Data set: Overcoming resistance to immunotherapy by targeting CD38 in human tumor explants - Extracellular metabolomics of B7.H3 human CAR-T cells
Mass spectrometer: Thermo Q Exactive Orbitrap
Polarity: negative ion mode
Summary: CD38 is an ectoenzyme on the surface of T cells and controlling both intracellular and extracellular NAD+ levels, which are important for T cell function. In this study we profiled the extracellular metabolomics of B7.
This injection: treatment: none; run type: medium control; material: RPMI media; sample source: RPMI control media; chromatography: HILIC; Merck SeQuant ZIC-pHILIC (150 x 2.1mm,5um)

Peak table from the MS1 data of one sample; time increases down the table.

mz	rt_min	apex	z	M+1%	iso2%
391.088	8.95	1.6e6	-	-	-
194.049	8.95	1.2e6	-	-	-
213.017	8.95	1.1e6	-	-	-
185.003	8.95	7.7e5	-	-	-
316.026	8.95	7.2e5	-	-	-
242.080	8.97	1.9e6	-	-	-
168.024	8.97	1.3e6	-	-	-
248.069	8.97	1.1e6	-	-	-
349.058	8.97	9.5e5	-	-	-
351.122	8.97	9.4e5	-	-	-
235.046	8.99	2.3e6	-	-	-
84.009	8.99	1.7e6	-	-	-
155.011	8.99	1.3e6	-	-	-
162.077	8.99	1.2e6	-	-	-
318.010	8.99	1.1e6	-	-	-
343.042	8.99	8.8e5	-	-	-
191.037	8.99	8.2e5	-	-	-
84.951	8.99	7.1e5	-	-	-
276.072	8.99	6.4e5	-	-	-
108.902	8.99	5.2e5	-	-	-
337.058	9.01	2.7e6	-	-	-
269.013	9.01	2.2e6	-	-	-
345.104	9.01	1.8e6	-	-	-
195.810	9.01	1.5e6	-	-	-
309.063	9.01	1.4e6	-	-	-
337.106	9.01	1.4e6	-	-	-
364.056	9.01	9.7e5	-	-	-
382.104	9.01	5.7e5	-	-	-
185.045	9.01	4.4e5	-	-	-
91.739	9.01	3.3e5	-	-	-
369.084	9.03	2.7e6	-	-	-
222.999	9.03	1.5e6	-	-	-
331.088	9.03	1.5e6	-	-	-
162.839	9.03	1.0e6	-	-	-
387.059	9.03	8.2e5	-	-	-
368.088	9.03	7.6e5	-	-	-
541.138	9.05	2.9e6	1	23	-
112.051	9.05	2.4e6	-	-	-
181.071	9.05	2.4e6	-	-	-
165.031	9.05	2.0e6	-	-	-
